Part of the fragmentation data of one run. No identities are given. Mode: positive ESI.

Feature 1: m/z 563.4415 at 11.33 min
[123.014,1]
[147.091,1]
[163.087,2]
[179.046,1]
[209.061,1]
[235.115,1]
[237.091,2]
[264.254,9]
[265.089,1]
[273.096,1]
[307.191,9]
[308.197,3]
[349.192,1]
[560.517,19]
[561.311,1]
[561.393,5]
[561.522,5]
[563.441,100]

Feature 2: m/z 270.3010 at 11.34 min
[102.095,4]
[186.200,37]
[187.205,4]
[226.236,13]
[227.239,3]
[230.122,2]
[254.235,3]
[256.250,2]
[268.244,2]
[270.300,100]

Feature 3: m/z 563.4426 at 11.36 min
[81.033,3]
[137.031,3]
[158.939,3]
[209.060,5]
[217.102,3]
[225.095,3]
[237.096,3]
[264.253,5]
[267.255,6]
[282.266,4]
[307.191,12]
[308.194,3]
[310.299,7]
[312.318,3]
[560.518,47]
[561.394,11]
[561.521,17]
[563.442,100]

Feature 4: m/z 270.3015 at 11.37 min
[83.052,2]
[97.069,2]
[102.096,8]
[148.061,3]
[184.187,4]
[186.200,35]
[226.237,17]
[230.121,3]
[268.244,4]
[270.301,100]

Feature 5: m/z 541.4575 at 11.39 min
[123.010,1]
[149.033,1]
[177.065,1]
[179.085,1]
[181.063,3]
[215.090,1]
[223.076,1]
[237.092,2]
[251.106,2]
[256.253,2]
[282.266,3]
[295.140,1]
[311.132,1]
[311.281,3]
[538.591,1]
[539.272,2]
[539.325,1]
[541.457,100]

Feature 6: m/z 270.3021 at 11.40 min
[83.050,2]
[148.059,2]
[158.164,3]
[184.183,4]
[186.202,45]
[187.204,3]
[226.236,12]
[227.236,2]
[255.086,3]
[270.302,100]

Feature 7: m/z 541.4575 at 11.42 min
[123.088,3]
[177.066,2]
[181.059,3]
[210.070,4]
[235.112,3]
[237.092,3]
[259.083,3]
[264.257,3]
[282.267,3]
[283.265,4]
[300.308,3]
[307.138,3]
[309.114,2]
[311.282,3]
[353.155,3]
[353.183,3]
[539.306,7]
[541.458,100]

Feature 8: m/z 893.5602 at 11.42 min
[539.239,100]
[540.242,44]
[541.248,8]
[542.235,2]
[583.232,3]
[614.254,5]
[615.257,21]
[616.261,9]
[617.278,2]
[835.527,2]
[893.558,30]

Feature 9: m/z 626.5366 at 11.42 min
[84.994,9]
[99.014,5]
[109.070,3]
[189.144,4]
[251.107,4]
[259.116,4]
[295.139,4]
[297.199,4]
[311.134,4]
[311.210,8]
[339.131,4]
[370.288,3]
[623.043,5]
[623.387,4]
[623.514,6]
[624.036,4]
[624.519,17]
[626.536,100]

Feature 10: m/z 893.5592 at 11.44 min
[539.240,100]
[540.243,40]
[541.249,7]
[583.229,3]
[614.250,2]
[615.258,21]
[616.262,9]
[835.512,3]
[893.561,29]

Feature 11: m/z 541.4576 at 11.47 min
[123.014,2]
[181.062,1]
[197.056,1]
[223.074,1]
[253.088,1]
[256.246,1]
[264.254,1]
[274.259,1]
[282.266,2]
[283.269,2]
[293.126,1]
[295.142,1]
[311.291,1]
[538.260,1]
[538.310,1]
[539.225,1]
[539.294,3]
[541.457,100]

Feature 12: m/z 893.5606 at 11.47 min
[538.231,3]
[539.240,100]
[540.244,34]
[541.243,6]
[583.228,4]
[614.251,3]
[615.256,24]
[616.259,8]
[893.559,31]

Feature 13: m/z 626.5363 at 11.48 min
[84.994,13]
[99.012,14]
[123.011,4]
[144.079,4]
[179.046,3]
[209.060,3]
[237.096,8]
[283.175,3]
[297.116,5]
[311.209,12]
[337.118,3]
[339.245,4]
[367.253,3]
[623.036,8]
[623.518,6]
[624.306,3]
[624.515,14]
[626.536,100]

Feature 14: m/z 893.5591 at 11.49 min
[539.238,100]
[540.242,38]
[541.246,8]
[583.229,3]
[614.250,3]
[615.260,20]
[616.260,7]
[893.560,30]

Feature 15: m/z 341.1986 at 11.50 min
[123.053,5]
[179.082,5]
[181.061,5]
[209.057,4]
[249.083,4]
[279.103,5]
[339.131,4]
[339.180,18]
[341.201,100]

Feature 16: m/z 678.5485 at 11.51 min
[161.108,3]
[239.222,2]
[283.111,2]
[331.249,3]
[358.301,16]
[360.320,5]
[367.274,2]
[422.300,51]
[423.305,11]
[424.299,4]
[614.550,21]
[615.548,6]
[616.553,3]
[675.441,4]
[675.525,9]
[675.585,4]
[676.529,5]
[678.548,100]

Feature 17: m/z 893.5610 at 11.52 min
[539.240,100]
[540.244,40]
[541.245,6]
[583.229,2]
[614.248,3]
[615.258,21]
[616.263,9]
[893.561,27]

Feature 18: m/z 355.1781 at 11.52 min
[125.037,5]
[181.062,13]
[187.016,7]
[209.061,5]
[223.079,10]
[235.106,5]
[237.091,8]
[267.100,5]
[295.131,7]
[311.337,6]
[353.137,7]
[353.177,9]
[355.179,100]

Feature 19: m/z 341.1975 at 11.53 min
[97.069,6]
[114.068,5]
[181.063,6]
[204.041,13]
[209.062,9]
[281.104,6]
[339.186,23]
[341.198,100]

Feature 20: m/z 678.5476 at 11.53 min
[332.254,5]
[355.174,3]
[358.297,16]
[359.297,3]
[360.312,5]
[367.131,3]
[407.275,3]
[422.300,44]
[423.304,16]
[614.547,20]
[615.546,8]
[616.553,3]
[675.440,4]
[675.519,16]
[675.604,3]
[676.466,4]
[676.528,7]
[678.548,100]

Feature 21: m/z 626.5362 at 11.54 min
[84.994,11]
[99.012,13]
[135.090,4]
[181.062,4]
[195.076,3]
[209.170,4]
[223.077,3]
[237.092,4]
[253.091,3]
[295.103,3]
[295.141,4]
[297.199,4]
[311.211,8]
[321.320,4]
[623.040,6]
[623.517,13]
[624.522,17]
[626.539,100]

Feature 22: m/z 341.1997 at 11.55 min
[105.040,6]
[147.093,5]
[155.121,9]
[181.064,8]
[195.079,7]
[203.010,5]
[204.039,6]
[209.058,7]
[339.184,22]
[341.199,100]

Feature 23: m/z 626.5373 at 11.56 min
[84.995,12]
[99.011,10]
[157.025,3]
[181.063,5]
[191.158,3]
[237.092,5]
[295.137,5]
[297.191,5]
[309.123,3]
[311.210,12]
[325.154,3]
[370.289,4]
[623.023,6]
[623.267,5]
[623.380,4]
[623.520,11]
[624.529,21]
[626.537,100]

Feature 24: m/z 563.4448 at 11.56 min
[121.072,2]
[131.060,2]
[145.075,2]
[149.072,2]
[209.057,2]
[223.075,3]
[227.163,2]
[267.252,2]
[304.251,5]
[307.192,5]
[308.190,2]
[560.388,2]
[560.512,14]
[561.297,2]
[561.372,3]
[561.401,4]
[561.502,9]
[563.443,100]

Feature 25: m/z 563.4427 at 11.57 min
[81.036,2]
[131.058,2]
[145.075,1]
[147.093,2]
[149.072,2]
[163.088,2]
[191.047,1]
[197.058,2]
[293.131,2]
[304.248,8]
[307.192,4]
[309.205,2]
[560.435,1]
[560.517,19]
[561.324,2]
[561.382,3]
[561.503,6]
[563.441,100]

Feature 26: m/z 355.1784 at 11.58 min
[123.016,6]
[123.049,4]
[181.064,6]
[193.849,4]
[239.109,4]
[293.151,5]
[295.137,5]
[309.165,5]
[317.166,4]
[352.352,4]
[353.119,4]
[353.146,9]
[355.178,100]

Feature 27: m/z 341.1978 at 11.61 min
[119.057,7]
[165.028,6]
[165.064,5]
[181.062,10]
[204.047,12]
[209.056,9]
[219.077,7]
[269.130,5]
[279.107,7]
[281.121,5]
[339.156,7]
[339.183,10]
[341.199,100]

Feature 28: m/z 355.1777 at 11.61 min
[123.014,7]
[142.053,7]
[165.027,6]
[179.082,6]
[183.042,7]
[187.019,9]
[193.060,6]
[209.063,5]
[235.126,6]
[237.088,7]
[265.126,6]
[295.098,12]
[297.131,8]
[300.306,11]
[353.163,11]
[355.177,100]

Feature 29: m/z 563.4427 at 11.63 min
[133.075,4]
[149.069,4]
[159.093,3]
[161.109,5]
[226.935,4]
[276.220,4]
[292.116,3]
[307.194,10]
[310.294,3]
[335.175,4]
[501.381,4]
[560.389,4]
[560.516,37]
[561.364,15]
[561.407,16]
[561.483,14]
[561.518,13]
[563.442,100]

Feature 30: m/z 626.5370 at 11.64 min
[84.993,7]
[99.013,8]
[109.070,4]
[171.043,3]
[209.063,5]
[221.098,6]
[237.091,6]
[297.194,7]
[311.208,12]
[312.218,3]
[367.165,4]
[371.243,5]
[623.037,9]
[623.310,3]
[624.040,4]
[624.384,3]
[624.524,13]
[626.536,100]

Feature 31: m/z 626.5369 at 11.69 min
[84.995,10]
[99.012,6]
[123.014,5]
[181.060,5]
[195.157,3]
[239.222,3]
[267.103,4]
[295.143,4]
[297.196,7]
[311.134,3]
[311.212,8]
[371.247,3]
[623.026,5]
[624.039,4]
[624.343,3]
[624.510,13]
[624.646,3]
[626.538,100]

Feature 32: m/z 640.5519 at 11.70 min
[84.994,16]
[97.069,5]
[123.013,9]
[144.076,4]
[151.122,4]
[177.142,6]
[193.139,4]
[195.155,10]
[237.093,4]
[285.264,4]
[295.138,4]
[297.194,20]
[298.198,5]
[369.196,4]
[638.326,6]
[638.379,4]
[638.538,28]
[640.553,100]

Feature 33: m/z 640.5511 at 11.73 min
[84.994,16]
[112.045,5]
[123.013,4]
[144.076,7]
[177.142,6]
[195.153,6]
[209.060,5]
[237.090,3]
[285.264,5]
[293.122,3]
[295.178,10]
[297.194,19]
[298.194,4]
[307.138,4]
[309.116,4]
[335.166,3]
[638.538,28]
[640.548,100]

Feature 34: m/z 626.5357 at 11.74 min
[84.994,17]
[99.012,17]
[121.072,5]
[123.089,4]
[137.031,3]
[191.048,4]
[193.060,4]
[267.110,4]
[279.104,4]
[311.135,3]
[311.207,5]
[312.210,4]
[370.283,3]
[623.020,5]
[623.388,4]
[624.513,12]
[624.624,5]
[626.537,100]

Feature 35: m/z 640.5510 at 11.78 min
[84.995,12]
[112.045,4]
[177.143,5]
[193.066,4]
[195.158,5]
[251.111,4]
[285.266,6]
[295.102,4]
[295.138,5]
[297.196,24]
[298.196,5]
[323.132,5]
[356.276,4]
[637.407,6]
[637.553,4]
[637.629,4]
[638.536,29]
[640.552,100]

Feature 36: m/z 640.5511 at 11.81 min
[84.995,17]
[123.086,4]
[144.077,5]
[177.143,4]
[181.061,4]
[193.068,4]
[223.074,4]
[261.089,5]
[283.253,4]
[285.259,4]
[295.179,9]
[297.195,26]
[298.198,5]
[311.280,4]
[323.137,4]
[637.533,6]
[638.536,25]
[640.549,100]

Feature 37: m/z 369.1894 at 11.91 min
[69.034,6]
[123.013,12]
[138.038,10]
[179.046,13]
[181.059,9]
[183.042,9]
[195.079,7]
[203.039,6]
[209.060,7]
[221.094,10]
[223.076,7]
[237.094,11]
[251.108,8]
[265.091,10]
[293.127,7]
[324.316,8]
[366.366,6]
[369.194,100]

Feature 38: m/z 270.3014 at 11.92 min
[100.081,3]
[184.187,3]
[186.200,39]
[187.208,3]
[204.038,5]
[226.237,19]
[227.243,6]
[230.123,3]
[254.234,3]
[268.253,4]
[270.301,100]

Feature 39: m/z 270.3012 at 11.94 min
[83.050,2]
[102.096,2]
[134.975,2]
[172.152,3]
[184.185,6]
[186.201,35]
[187.204,5]
[226.236,30]
[254.231,3]
[256.257,3]
[268.196,3]
[268.249,3]
[270.302,100]

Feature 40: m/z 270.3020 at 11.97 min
[102.097,3]
[119.056,3]
[129.966,2]
[156.149,2]
[185.186,3]
[186.200,31]
[187.203,4]
[226.236,18]
[227.239,7]
[270.301,100]

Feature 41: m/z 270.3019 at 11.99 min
[83.050,2]
[102.099,2]
[103.103,3]
[107.032,2]
[114.099,3]
[142.136,2]
[156.147,4]
[181.062,2]
[186.201,44]
[187.204,5]
[226.237,19]
[227.244,4]
[230.122,3]
[254.232,2]
[268.244,2]
[270.302,100]

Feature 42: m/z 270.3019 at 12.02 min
[158.171,4]
[184.183,3]
[186.200,27]
[214.097,2]
[226.237,21]
[227.242,4]
[230.119,2]
[268.250,3]
[270.302,100]

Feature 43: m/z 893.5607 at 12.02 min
[538.210,3]
[539.175,3]
[539.242,100]
[540.244,35]
[541.236,9]
[542.250,2]
[570.241,2]
[583.233,4]
[613.268,3]
[614.253,5]
[615.258,41]
[616.263,13]
[617.249,4]
[835.518,2]
[891.596,2]
[891.665,2]
[891.785,3]
[893.560,50]

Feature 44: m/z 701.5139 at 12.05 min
[293.123,100]
[294.127,12]
[699.535,4]
[701.513,95]

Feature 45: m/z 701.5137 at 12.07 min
[293.123,100]
[294.128,17]
[701.513,94]

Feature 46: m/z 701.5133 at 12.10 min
[293.123,100]
[294.127,15]
[295.130,3]
[317.160,3]
[699.532,3]
[699.579,3]
[701.514,86]

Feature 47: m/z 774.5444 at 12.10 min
[95.053,6]
[120.936,24]
[145.972,9]
[163.985,54]
[184.053,34]
[307.290,18]
[414.266,6]
[463.217,31]
[464.224,8]
[611.538,9]
[633.522,40]
[634.524,23]
[731.500,95]
[732.504,42]
[733.511,13]
[771.608,15]
[772.576,34]
[774.547,100]

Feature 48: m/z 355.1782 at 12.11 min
[177.068,5]
[181.061,6]
[183.040,5]
[211.072,4]
[221.096,7]
[235.119,4]
[294.166,6]
[295.137,6]
[295.288,4]
[297.083,4]
[353.150,9]
[353.174,13]
[353.217,7]
[355.178,100]

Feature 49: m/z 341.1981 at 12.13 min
[119.055,7]
[123.014,7]
[123.052,5]
[143.062,4]
[145.076,5]
[151.047,7]
[155.122,4]
[197.056,9]
[209.057,6]
[223.085,5]
[237.090,4]
[238.055,4]
[284.161,4]
[296.311,5]
[339.178,19]
[341.199,100]

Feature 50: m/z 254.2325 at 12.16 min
[69.033,3]
[83.052,9]
[86.062,6]
[95.053,7]
[97.070,3]
[109.072,5]
[114.098,10]
[123.088,6]
[126.099,6]
[128.117,5]
[142.134,3]
[172.064,4]
[189.087,3]
[210.203,4]
[212.218,100]
[213.222,16]
[242.236,3]
[254.230,11]

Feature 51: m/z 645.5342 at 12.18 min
[121.072,4]
[256.249,4]
[262.239,7]
[264.254,78]
[265.257,16]
[280.251,31]
[281.254,6]
[500.479,10]
[501.482,5]
[502.495,100]
[503.498,36]
[504.501,6]
[518.490,14]
[519.493,5]
[520.506,98]
[521.510,35]
[522.512,7]
[627.520,5]

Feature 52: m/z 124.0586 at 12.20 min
[64.890,2]
[77.003,1]
[79.018,1]
[83.026,33]
[84.025,2]
[91.021,2]
[95.027,1]
[96.014,1]
[105.012,1]
[106.032,3]
[107.028,8]
[108.037,2]
[109.048,2]
[120.050,3]
[121.061,3]
[122.067,8]
[124.058,100]

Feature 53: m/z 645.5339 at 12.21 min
[226.934,4]
[256.248,5]
[262.239,9]
[264.254,74]
[265.258,18]
[280.250,31]
[281.253,6]
[500.479,15]
[501.484,5]
[502.495,89]
[503.498,38]
[504.501,6]
[518.490,18]
[519.495,5]
[520.506,100]
[521.510,35]
[522.512,7]
[627.519,4]

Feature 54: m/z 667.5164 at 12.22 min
[101.941,3]
[129.975,18]
[147.989,100]
[158.940,9]
[165.999,3]
[226.935,13]
[540.476,18]
[541.473,5]
[542.487,73]
[543.493,24]
[544.497,5]
[558.484,15]
[559.484,5]
[560.500,89]
[561.502,28]
[562.508,8]
[665.502,19]
[667.516,100]

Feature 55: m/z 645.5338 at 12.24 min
[121.073,4]
[256.248,3]
[262.238,12]
[264.255,76]
[265.257,15]
[280.250,36]
[281.253,7]
[500.480,21]
[501.482,6]
[502.495,100]
[503.499,39]
[504.500,7]
[518.491,18]
[519.496,7]
[520.505,100]
[521.509,37]
[522.515,6]
[627.521,6]

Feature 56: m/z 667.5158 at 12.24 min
[129.976,27]
[147.988,100]
[165.999,4]
[280.248,4]
[540.474,17]
[541.473,6]
[542.488,83]
[543.492,27]
[544.500,7]
[558.486,21]
[559.492,8]
[560.501,85]
[561.501,33]
[562.505,9]
[622.028,11]
[623.032,4]
[665.500,31]
[667.519,99]

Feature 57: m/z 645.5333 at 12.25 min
[135.090,4]
[256.249,5]
[262.238,13]
[264.254,82]
[265.257,19]
[280.250,34]
[281.254,8]
[500.479,20]
[501.483,8]
[502.495,100]
[503.498,36]
[504.500,6]
[518.492,19]
[519.495,8]
[520.506,95]
[521.509,37]
[522.516,8]
[627.521,5]

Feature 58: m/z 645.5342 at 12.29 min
[135.088,7]
[256.245,5]
[262.238,21]
[264.254,99]
[265.258,18]
[280.250,39]
[281.254,9]
[500.479,21]
[501.482,12]
[502.496,98]
[503.499,34]
[504.503,8]
[518.490,30]
[519.495,8]
[520.506,100]
[521.510,42]
[522.514,8]
[627.521,8]

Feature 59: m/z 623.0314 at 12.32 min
[289.929,4]
[331.942,6]
[351.950,7]
[353.946,4]
[393.963,18]
[413.972,8]
[415.966,10]
[455.984,12]
[457.979,5]
[475.990,18]
[477.985,25]
[478.988,4]
[540.003,81]
[541.003,9]
[558.013,24]
[559.017,4]
[623.031,100]

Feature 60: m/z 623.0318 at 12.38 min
[289.930,5]
[290.914,4]
[331.944,8]
[351.951,4]
[353.946,4]
[393.964,16]
[413.971,9]
[415.966,10]
[455.984,18]
[457.978,5]
[475.991,16]
[477.985,29]
[540.005,73]
[541.004,7]
[558.015,27]
[559.019,4]
[623.031,100]

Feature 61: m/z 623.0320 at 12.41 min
[289.930,6]
[331.944,8]
[351.950,6]
[393.963,16]
[395.960,4]
[413.972,10]
[415.966,9]
[455.982,15]
[457.982,5]
[475.990,19]
[477.985,30]
[540.004,84]
[541.009,9]
[558.015,27]
[623.033,100]

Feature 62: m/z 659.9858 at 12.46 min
[132.941,7]
[230.871,9]
[232.909,8]
[250.921,9]
[260.871,7]
[262.913,8]
[266.899,8]
[325.206,18]
[339.184,32]
[340.187,12]
[341.198,100]
[342.201,27]
[343.183,8]
[343.216,14]
[344.863,7]
[355.179,39]
[355.220,8]
[357.190,19]

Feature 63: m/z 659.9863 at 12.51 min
[160.941,7]
[260.879,9]
[266.892,8]
[325.207,14]
[339.181,46]
[340.185,18]
[341.197,100]
[342.201,41]
[343.177,11]
[343.214,13]
[344.218,7]
[355.178,37]
[355.218,12]
[357.145,13]
[357.195,27]
[359.206,11]
[359.242,14]
[553.733,7]

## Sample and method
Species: Sarcophyton glaucum
Acquired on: maXis
Sample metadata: latitude and longitude as deposited: 7.54 N, 134.47 E; method: C18 reverse phase, ESI positive, maXis; genotype: clade D; extract: dichloromethane-methanol (1:1); material: soft coral tissue, dried
Project: Sarcophyton coral samples from Palau
Tags: coral
MassIVE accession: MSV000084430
